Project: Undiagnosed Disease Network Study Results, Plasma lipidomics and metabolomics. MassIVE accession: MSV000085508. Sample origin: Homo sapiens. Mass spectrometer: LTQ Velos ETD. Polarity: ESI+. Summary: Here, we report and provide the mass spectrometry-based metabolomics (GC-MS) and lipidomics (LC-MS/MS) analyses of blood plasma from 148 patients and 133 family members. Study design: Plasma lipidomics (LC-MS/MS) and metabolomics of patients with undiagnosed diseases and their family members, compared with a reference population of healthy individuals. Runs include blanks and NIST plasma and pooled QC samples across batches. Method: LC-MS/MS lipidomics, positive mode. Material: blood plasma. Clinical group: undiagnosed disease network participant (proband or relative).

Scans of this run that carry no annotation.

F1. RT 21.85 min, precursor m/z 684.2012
# main peaks [> 20 %]
149.0448, 221.0844, 225.0428, 285.0091, 341.0178, 355.0697, 359.0281, 429.0888
# other peaks [≤ 20 %]
239.0950, 266.2840, 281.0510, 299.0613, 400.9845, 475.0038

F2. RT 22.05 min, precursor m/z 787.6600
# main peaks [> 20 %]
184.0318, 185.0409
# other peaks [≤ 20 %]
186.0890, 709.5853, 727.8041, 729.6410, 766.5937, 768.5468, 769.6620

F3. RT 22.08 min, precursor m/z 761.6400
# main peaks [> 20 %]
184.0741, 185.0820
# other peaks [≤ 20 %]
186.1780, 743.6609

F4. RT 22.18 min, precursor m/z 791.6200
# main peaks [> 20 %]
184.0732, 185.0768
# other peaks [≤ 20 %]
124.9997, 186.0776, 187.0810

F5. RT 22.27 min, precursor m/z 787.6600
# main peaks [> 20 %]
184.0102, 185.0180
# other peaks [≤ 20 %]
186.0554, 768.5530, 769.6699

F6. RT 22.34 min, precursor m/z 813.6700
# main peaks [> 20 %]
184.0216, 185.0179
# other peaks [≤ 20 %]
186.0832, 794.7023, 795.6570

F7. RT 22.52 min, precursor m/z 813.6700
# main peaks [> 20 %]
184.0659
# other peaks [≤ 20 %]
185.1847, 186.1382, 689.7037, 690.5928, 753.6000, 754.7226, 755.7393, 794.8802, 795.8189

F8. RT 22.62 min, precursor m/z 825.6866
# main peaks [> 20 %]
184.0714, 807.7531
# other peaks [≤ 20 %]
184.8862, 642.6804, 765.6680, 766.6297, 795.9023

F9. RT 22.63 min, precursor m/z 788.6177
# main peaks [> 20 %]
183.9989
# other peaks [≤ 20 %]
184.9869, 186.0695, 664.5969, 665.6149, 745.5129, 746.4836, 770.6817, 771.7472

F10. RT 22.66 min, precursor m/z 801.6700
# main peaks [> 20 %]
184.0781, 185.0910
# other peaks [≤ 20 %]
186.0901, 782.7026, 783.7263

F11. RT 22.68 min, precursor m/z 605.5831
# main peaks [> 20 %]
299.2470, 346.3401, 570.5705, 588.5047
# other peaks [≤ 20 %]
300.2689, 569.6783, 586.7262, 589.5558

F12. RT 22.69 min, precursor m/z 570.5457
# main peaks [> 20 %]
225.1537, 254.2255, 272.2354, 299.2062
# other peaks [≤ 20 %]
121.1282, 123.0438, 135.0659, 137.0777, 149.0259, 163.0648, 207.2021, 271.2101, 328.2955, 496.5851

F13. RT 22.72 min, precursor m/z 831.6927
# main peaks [> 20 %]
184.0603, 813.7803
# other peaks [≤ 20 %]
185.0038, 446.3906, 447.3983, 575.5269, 772.5727, 801.9468

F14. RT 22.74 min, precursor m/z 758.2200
# main peaks [> 20 %]
149.0449, 184.0733, 221.0845, 225.0429, 239.0952, 281.0510, 299.0616, 341.0179, 344.9763, 355.0698, 359.0283, 415.0364, 429.0890
# other peaks [≤ 20 %]
285.0097

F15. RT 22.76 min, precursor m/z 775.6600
# main peaks [> 20 %]
183.9966, 185.0228
# other peaks [≤ 20 %]
186.0294, 650.6131, 651.5566, 756.7018, 757.7007

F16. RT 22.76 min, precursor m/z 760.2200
# main peaks [> 20 %]
149.0448, 184.0732, 281.0509, 299.0615
# other peaks [≤ 20 %]
221.0844, 283.0483, 301.0588, 341.0180, 343.0160, 355.0699, 357.0675, 359.0281, 415.0363, 417.0347

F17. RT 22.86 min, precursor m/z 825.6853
# main peaks [> 20 %]
184.0791, 807.7715
# other peaks [≤ 20 %]
185.0304, 642.6685, 765.7015, 766.6195, 796.3556

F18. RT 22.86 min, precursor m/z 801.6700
# main peaks [> 20 %]
184.0862, 185.0883
# other peaks [≤ 20 %]
186.0762, 782.7708, 783.7357

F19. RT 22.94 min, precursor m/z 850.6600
# main peaks [> 20 %]
184.0306
# other peaks [≤ 20 %]
184.9050, 564.4526, 667.5443, 790.5870, 791.5513

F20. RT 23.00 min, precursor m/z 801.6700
# main peaks [> 20 %]
184.0183, 185.0213
# other peaks [≤ 20 %]
186.0283, 782.6989, 783.7270

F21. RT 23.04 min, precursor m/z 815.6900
# main peaks [> 20 %]
184.0483, 185.0093, 797.6936
# other peaks [≤ 20 %]
186.0340, 669.7131, 690.6477, 691.6738, 757.6754

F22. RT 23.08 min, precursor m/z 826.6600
# main peaks [> 20 %]
184.0254
# other peaks [≤ 20 %]
184.9937, 185.9993, 643.6480, 766.6030, 767.5775, 796.5152, 808.7776

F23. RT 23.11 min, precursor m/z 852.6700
# main peaks [> 20 %]
184.0792, 185.0583, 793.6599
# other peaks [≤ 20 %]
186.0466, 268.2026, 565.5404, 566.5427, 668.6556, 669.7551, 792.6544, 822.9163

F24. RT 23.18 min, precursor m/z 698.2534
# main peaks [> 20 %]
149.0449, 221.0845, 225.0429, 239.0950, 281.0510, 295.1034, 299.0616
# other peaks [≤ 20 %]
147.0655, 167.0553, 207.0321, 209.0124, 313.1142, 355.0702, 369.1222

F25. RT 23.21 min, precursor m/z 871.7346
# main peaks [> 20 %]
268.2541, 688.6860, 787.6223, 813.7245
# other peaks [≤ 20 %]
183.9580, 250.0948, 269.2555, 495.1818, 689.8345, 702.7005, 786.8036, 788.8779, 853.8596, 871.7346

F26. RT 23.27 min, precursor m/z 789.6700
# main peaks [> 20 %]
184.0327, 185.0132
# other peaks [≤ 20 %]
186.1335, 770.7347, 771.6608

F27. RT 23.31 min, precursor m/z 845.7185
# main peaks [> 20 %]
184.0731
# other peaks [≤ 20 %]
104.1066, 124.9998, 185.0775, 186.0779, 204.9874, 208.2417, 268.1303, 274.2310, 289.8014, 342.6619, 436.8298, 497.8929, 552.0300

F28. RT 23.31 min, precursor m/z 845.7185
# main peaks [> 20 %]
184.1942, 268.1484, 269.1458, 683.8207, 760.6573, 761.6909, 787.7701, 827.7741
# other peaks [≤ 20 %]
251.1007, 461.4977, 465.3903, 774.7798, 786.6283, 789.5365

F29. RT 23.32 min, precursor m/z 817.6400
# main peaks [> 20 %]
184.0469, 185.1016
# other peaks [≤ 20 %]
186.1955, 187.1780, 532.5836, 553.3455, 799.7154

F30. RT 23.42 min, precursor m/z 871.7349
# main peaks [> 20 %]
184.0733
# other peaks [≤ 20 %]
104.1065, 185.0764, 186.0756, 262.9519, 268.1308, 296.7844, 309.9322, 423.8967, 450.3995, 485.9269, 688.6307, 700.5053, 780.5399

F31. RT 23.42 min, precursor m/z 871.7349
# main peaks [> 20 %]
268.1215, 269.1906, 688.7544, 787.7051, 812.7803, 813.6648
# other peaks [≤ 20 %]
184.0755, 281.3233, 632.7515, 670.5408, 709.6312, 730.8826, 795.8130, 854.7894

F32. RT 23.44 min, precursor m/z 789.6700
# main peaks [> 20 %]
184.0675, 185.0848
# other peaks [≤ 20 %]
186.0665, 770.7580, 771.7415

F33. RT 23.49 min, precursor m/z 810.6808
# main peaks [> 20 %]
184.0732, 626.5837, 627.5878, 751.5797
# other peaks [≤ 20 %]
99.0443, 124.9993, 146.9817, 252.2693, 263.2551, 264.2687, 282.2788, 587.5956, 605.6124, 750.5766

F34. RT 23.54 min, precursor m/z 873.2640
# main peaks [> 20 %]
690.7674, 789.6942, 813.6562, 814.7048
# other peaks [≤ 20 %]
184.0661, 268.2598, 269.1841, 598.6199, 683.5262, 689.5834, 711.5305, 788.9847, 843.8687, 854.7328

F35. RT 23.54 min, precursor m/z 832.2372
# main peaks [> 20 %]
149.0447, 221.0843, 281.0507, 285.0092, 299.0613, 341.0178, 355.0696, 359.0280, 415.0361
# other peaks [≤ 20 %]
184.0732, 225.0428, 239.0947, 344.9761, 400.9840

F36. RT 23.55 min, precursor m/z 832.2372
# main peaks [> 20 %]
355.0664
# other peaks [≤ 20 %]
221.1105, 267.0182, 268.9908, 281.0522, 285.0698, 299.0212, 340.9976, 415.1036, 429.1032, 503.1265, 577.1234, 803.3295, 815.3384

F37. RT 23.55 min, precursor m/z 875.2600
# main peaks [> 20 %]
815.5751, 816.6117
# other peaks [≤ 20 %]
184.1133, 550.5159, 604.5184, 670.7541, 691.7881, 692.7294, 817.2593, 830.9408, 835.7069, 838.7596, 856.7856, 857.9638

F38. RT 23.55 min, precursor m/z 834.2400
# main peaks [> 20 %]
149.0447, 221.0842, 281.0508, 299.0612, 355.0696, 356.0705, 357.0673
# other peaks [≤ 20 %]
184.0731, 225.0426, 239.0952, 282.0512, 341.0168, 415.0365, 417.0327

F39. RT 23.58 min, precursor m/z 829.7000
# main peaks [> 20 %]
184.0408, 185.0237, 811.6864
# other peaks [≤ 20 %]
185.9895, 770.6507, 786.6354

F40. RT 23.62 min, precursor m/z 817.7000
# main peaks [> 20 %]
184.0978, 185.0945
# other peaks [≤ 20 %]
186.0672, 630.7605, 760.7271, 761.7318, 774.6608, 799.7189

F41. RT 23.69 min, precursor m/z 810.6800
# main peaks [> 20 %]
184.0732, 627.5884, 751.5809
# other peaks [≤ 20 %]
124.9997, 146.9818, 185.0759, 262.2523, 264.2690, 587.5978, 605.5472, 605.6157, 626.5829, 750.5773, 810.6737

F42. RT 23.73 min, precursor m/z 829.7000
# main peaks [> 20 %]
183.9982, 184.9839, 811.6619
# other peaks [≤ 20 %]
185.9858, 770.7264, 799.3741, 800.2940, 810.7816

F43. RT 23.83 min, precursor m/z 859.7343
# main peaks [> 20 %]
184.0410, 386.2796, 474.4301, 475.3826, 841.6356
# other peaks [≤ 20 %]
385.2930, 618.8151, 676.8280, 718.6919, 799.9796, 801.6392, 824.7688, 829.8919, 830.7452

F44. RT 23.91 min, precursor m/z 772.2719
# main peaks [> 20 %]
149.0448, 184.0732, 221.0844, 225.0428, 239.0948, 281.0508, 295.1030, 299.0614
# other peaks [≤ 20 %]
147.0656, 167.0553, 207.0322, 209.0116, 355.0696, 369.1222

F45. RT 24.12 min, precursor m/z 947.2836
# main peaks [> 20 %]
493.5212, 533.5187, 661.5124, 665.7756, 815.8561, 827.9449, 837.5801, 851.8452, 864.7775, 865.8225, 888.7850, 889.9011, 928.9018, 929.8376

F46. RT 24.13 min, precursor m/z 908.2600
# main peaks [> 20 %]
149.0448, 221.0843, 225.0428, 239.0946, 281.0506, 285.0093, 299.0615, 341.0171, 343.0158, 355.0697, 356.0711, 357.0676, 359.0284, 361.0267

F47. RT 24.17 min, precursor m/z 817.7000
# main peaks [> 20 %]
184.0385, 185.0107, 693.6786, 799.7541
# other peaks [≤ 20 %]
186.0454, 671.6618, 758.7132, 759.6906

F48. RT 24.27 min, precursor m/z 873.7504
# main peaks [> 20 %]
184.1563, 789.7322, 815.7570, 855.6425
# other peaks [≤ 20 %]
268.1936, 488.7164, 594.4935, 595.2888, 633.6478, 786.5963, 813.9175, 814.8054, 837.8733, 851.0084

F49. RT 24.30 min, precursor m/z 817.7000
# main peaks [> 20 %]
184.0881, 185.0640, 799.7339
# other peaks [≤ 20 %]
186.0965

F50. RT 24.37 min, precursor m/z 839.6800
# main peaks [> 20 %]
655.6188, 656.6227, 779.6114, 780.6147, 839.6894
# other peaks [≤ 20 %]
146.9819, 634.6430, 654.6149, 778.6021

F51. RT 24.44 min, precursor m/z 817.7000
# main peaks [> 20 %]
184.0434, 185.0107, 799.7616
# other peaks [≤ 20 %]
186.0348

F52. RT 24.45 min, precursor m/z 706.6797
# main peaks [> 20 %]
580.3639, 630.7159, 648.5825, 688.4826
# other peaks [≤ 20 %]
184.0361, 337.2349, 454.2323, 579.3872, 612.7263, 646.6112, 649.6381, 651.0994, 671.6331, 689.6058

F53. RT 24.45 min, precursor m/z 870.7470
# main peaks [> 20 %]
184.0118, 794.6577, 812.6400
# other peaks [≤ 20 %]
502.3478, 608.5361, 632.5923, 650.6370, 811.7103, 813.9799

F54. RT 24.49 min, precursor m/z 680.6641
# main peaks [> 20 %]
604.5627, 622.5013, 662.6365, 680.6589
# other peaks [≤ 20 %]
422.3874, 527.3351, 575.5952, 620.5856, 623.1020, 624.3060, 643.4550, 644.6829, 651.5167, 663.5919

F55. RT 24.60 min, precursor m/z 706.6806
# main peaks [> 20 %]
580.4587, 630.6619, 648.6788, 688.6749
# other peaks [≤ 20 %]
337.2980, 409.4837, 453.3397, 579.4528, 581.6654, 587.6011, 608.8298, 609.6302, 687.6653, 689.6351

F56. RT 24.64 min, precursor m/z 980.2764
# main peaks [> 20 %]
149.0448, 221.0843, 225.0428, 239.0948, 281.0508, 285.0094, 299.0614, 341.0178, 344.9761, 355.0697, 359.0279, 415.0360, 429.0888
# other peaks [≤ 20 %]
400.9844

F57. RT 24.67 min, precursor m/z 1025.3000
# main peaks [> 20 %]
463.5256, 681.5664, 835.8936, 837.9642, 909.8970, 968.6910, 1006.9737
# other peaks [≤ 20 %]
320.1843, 503.4937, 756.5730, 841.9059, 877.5956, 920.9022, 1008.2275

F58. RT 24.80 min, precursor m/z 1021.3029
# main peaks [> 20 %]
851.7928, 878.7956, 936.7159, 961.6702
# other peaks [≤ 20 %]
709.6300, 710.5604, 711.6517, 712.6152, 716.7562, 838.8928, 839.8283, 962.9427, 964.0042, 1004.0568

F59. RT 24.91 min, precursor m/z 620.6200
# main peaks [> 20 %]
264.2687, 265.2720, 282.2791, 283.2825
# other peaks [≤ 20 %]
250.2530, 251.2563, 252.2702, 253.2721, 266.2743, 268.2636, 284.2851, 354.3729, 601.6106, 602.6207

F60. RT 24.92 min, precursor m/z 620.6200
# main peaks [> 20 %]
264.2210, 265.2238, 601.6022, 602.5765
# other peaks [≤ 20 %]
250.2214, 251.2034, 252.2153, 266.2231, 282.2301, 283.2219, 354.3263, 355.3066, 589.6031, 590.5883

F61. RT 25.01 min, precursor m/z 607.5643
# main peaks [> 20 %]
267.2027, 607.5696
# other peaks [≤ 20 %]
137.0459, 151.0744, 165.0979, 179.1012, 193.1372, 249.2054, 285.2291, 323.3377, 325.3873, 340.3668, 341.3102, 551.2936

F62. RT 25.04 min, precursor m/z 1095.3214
# main peaks [> 20 %]
428.2943, 750.7101, 784.5421, 785.7534, 786.7674, 789.7183, 828.9023, 1010.8520, 1023.4188, 1035.9187, 1037.1213, 1075.8794, 1077.2755, 1077.8954

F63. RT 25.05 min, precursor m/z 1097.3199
# main peaks [> 20 %]
250.2715, 465.8468, 466.6529, 644.5887, 670.4310, 787.6712, 814.5446, 999.3401, 1015.5693, 1035.6448, 1037.9414, 1053.4417, 1076.7924, 1079.1234

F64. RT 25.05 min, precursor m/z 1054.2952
# main peaks [> 20 %]
149.0447, 221.0843, 225.0427, 239.0948, 281.0508, 282.0517, 285.0094, 299.0615, 341.0180, 342.0180, 355.0697, 356.0705, 359.0280, 415.0361

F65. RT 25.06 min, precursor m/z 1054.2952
# main peaks [> 20 %]
149.0448, 221.0844, 225.0428, 239.0950, 281.0509, 285.0095, 299.0614, 341.0178, 355.0698, 359.0282, 415.0364
# other peaks [≤ 20 %]
266.9990, 344.9763, 400.9846

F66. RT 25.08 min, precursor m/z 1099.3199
# main peaks [> 20 %]
233.2262, 774.6737, 783.7823, 792.9364, 819.2054, 903.9404, 918.9262, 956.9548, 970.0905, 1014.6945, 1039.9515, 1055.0175, 1072.0713, 1080.9106

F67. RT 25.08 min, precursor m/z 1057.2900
# main peaks [> 20 %]
149.0447, 221.0845, 225.0429, 239.0947, 281.0509, 282.0507, 285.0087, 299.0612, 300.0620, 341.0174, 355.0701, 356.0710, 357.0667, 359.0270

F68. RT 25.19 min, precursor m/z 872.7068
# main peaks [> 20 %]
184.0120
# other peaks [≤ 20 %]
268.1240, 504.4417, 590.5188, 608.5133, 615.5991, 616.5721, 710.7719, 748.7729, 812.7620, 813.7182, 814.6628, 854.8638, 855.7186

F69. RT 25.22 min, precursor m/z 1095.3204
# main peaks [> 20 %]
429.2503, 786.5389, 787.4778, 788.5102, 789.7079, 813.7688, 814.6729, 1011.5827, 1014.0388, 1036.4128, 1037.7134
# other peaks [≤ 20 %]
785.5740, 1014.8689, 1078.7886

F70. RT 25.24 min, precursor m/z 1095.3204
# main peaks [> 20 %]
428.3173, 785.6571, 787.6774, 788.6689, 1036.1201
# other peaks [≤ 20 %]
430.2775, 786.7681, 813.5886, 814.6685, 979.6431, 1013.7770, 1037.1257, 1077.0492, 1077.8970

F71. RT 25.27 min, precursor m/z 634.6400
# main peaks [> 20 %]
264.2688, 265.2720, 266.2747, 283.2826
# other peaks [≤ 20 %]
252.2688, 253.2720, 254.2753, 282.2790, 284.2849, 368.3886, 369.3924, 370.3955, 616.6368, 634.6429

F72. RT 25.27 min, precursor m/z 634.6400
# main peaks [> 20 %]
264.2990, 265.2913, 266.2732, 615.7941, 616.6890
# other peaks [≤ 20 %]
282.2879, 283.2890, 284.2884, 368.4266, 369.4130, 370.4360, 603.7200, 604.6756, 614.6801

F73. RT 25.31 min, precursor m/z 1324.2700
# main peaks [> 20 %]
672.7383, 673.7209, 674.7272

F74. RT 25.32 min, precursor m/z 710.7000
# main peaks [> 20 %]
325.2231, 342.2877, 343.1646, 411.4023, 437.3915, 439.3837, 465.4402, 467.4089, 493.4628, 521.4467, 549.5336, 634.6443, 652.6353, 692.7063

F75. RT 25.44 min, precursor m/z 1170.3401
# main peaks [> 20 %]
793.7790, 837.4975, 838.1201, 848.5714, 984.0734, 1035.3762, 1053.2050, 1079.0844, 1084.2076, 1114.8716, 1153.1422
# other peaks [≤ 20 %]
935.9509

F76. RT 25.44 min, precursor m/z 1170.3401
# main peaks [> 20 %]
741.9050, 752.5428, 800.7868, 807.6196, 913.7310, 1082.3534, 1085.9219, 1109.9939, 1111.5795, 1112.6625, 1125.9364, 1152.9142
# other peaks [≤ 20 %]
1087.4993

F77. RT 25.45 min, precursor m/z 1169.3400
# main peaks [> 20 %]
751.5198, 752.5708, 753.7328, 887.9031, 960.1395, 987.0334, 1085.0258, 1087.8230, 1109.0226, 1133.9618
# other peaks [≤ 20 %]
898.0446, 1107.1565, 1109.7770, 1110.8636

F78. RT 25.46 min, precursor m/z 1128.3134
# main peaks [> 20 %]
149.0447, 221.0841, 222.0838, 225.0428, 239.0958, 281.0504, 285.0091, 299.0616, 341.0179, 342.0167, 355.0689, 356.0711, 359.0280, 360.0288

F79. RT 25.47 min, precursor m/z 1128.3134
# main peaks [> 20 %]
149.0448, 221.0844, 225.0429, 239.0949, 266.9994, 281.0506, 285.0093, 299.0617, 341.0177, 355.0696, 359.0283, 400.9846, 415.0362, 429.0889

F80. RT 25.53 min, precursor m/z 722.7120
# main peaks [> 20 %]
646.7120, 664.4966, 704.7565, 705.6331
# other peaks [≤ 20 %]
397.4135, 398.3523, 404.3643, 438.4322, 596.3886, 598.5393, 599.4915, 666.3256, 686.8015, 704.0746

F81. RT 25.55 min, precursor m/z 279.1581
# main peaks [> 20 %]
149.0232

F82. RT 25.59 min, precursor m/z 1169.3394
# main peaks [> 20 %]
328.1755, 727.7687, 822.8214, 856.0469, 866.5273, 1009.8292, 1052.6910, 1081.0659, 1085.7412, 1089.1937, 1096.3313, 1122.5024, 1140.6011, 1152.8160

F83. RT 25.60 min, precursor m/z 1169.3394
# main peaks [> 20 %]
558.4151, 727.0078, 835.6112, 1010.6772, 1059.6920, 1082.1736, 1084.4318, 1108.0114, 1108.9714, 1109.8352, 1110.8824, 1111.6528, 1151.0548, 1151.7028

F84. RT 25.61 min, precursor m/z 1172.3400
# main peaks [> 20 %]
837.3204, 851.2621, 919.6249, 1013.9715, 1016.9606, 1104.1608, 1112.7178, 1113.8574, 1116.8527, 1153.9788, 1154.7603
# other peaks [≤ 20 %]
785.7386, 837.9236, 953.8735

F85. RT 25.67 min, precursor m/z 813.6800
# main peaks [> 20 %]
184.0582, 795.8239, 796.8165
# other peaks [≤ 20 %]
467.4703, 468.4951, 573.5244, 574.4931, 576.6143, 602.6940, 753.6447, 754.6323, 769.7448, 778.7125, 794.9340

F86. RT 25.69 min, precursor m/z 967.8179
# main peaks [> 20 %]
685.5166
# other peaks [≤ 20 %]
683.5061, 686.1896, 711.6653, 713.5752, 783.8252, 881.6839, 882.6430, 906.7532, 907.7979, 908.8041, 909.7531, 949.8533, 950.8210

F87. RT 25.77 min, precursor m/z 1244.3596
# main peaks [> 20 %]
520.3370, 817.7443, 867.6002, 1004.7659, 1048.0126, 1113.2711, 1160.1118, 1160.9854, 1184.0605, 1186.3210, 1208.8655, 1226.9727, 1228.0835, 1229.1219

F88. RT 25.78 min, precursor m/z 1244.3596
# main peaks [> 20 %]
518.4998, 583.6234, 643.5002, 798.9598, 1077.7115, 1089.0500, 1160.1421, 1198.1875, 1199.0610, 1208.2036, 1209.0541, 1226.0024, 1227.2198
# other peaks [≤ 20 %]
1184.3345

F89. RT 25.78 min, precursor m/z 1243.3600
# main peaks [> 20 %]
1225.1068, 1226.0631
# other peaks [≤ 20 %]
657.4581, 800.6858, 957.7476, 1100.8019, 1104.9286, 1110.0344, 1127.5452, 1129.0554, 1161.6735, 1193.7190, 1213.7239, 1227.3619

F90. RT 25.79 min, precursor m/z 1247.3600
# main peaks [> 20 %]
310.1678, 784.9126, 833.6039, 895.7327, 923.6847, 1103.1019, 1135.9326, 1162.8480, 1165.9377, 1209.9034, 1216.8309, 1223.9337, 1229.3835, 1230.0416

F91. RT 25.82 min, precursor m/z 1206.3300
# main peaks [> 20 %]
281.0529, 283.0735, 341.0303, 343.0800, 355.0705, 356.0711, 357.0384, 429.0295, 430.1187, 431.1463, 432.1024, 503.0457, 505.1246, 1189.1809
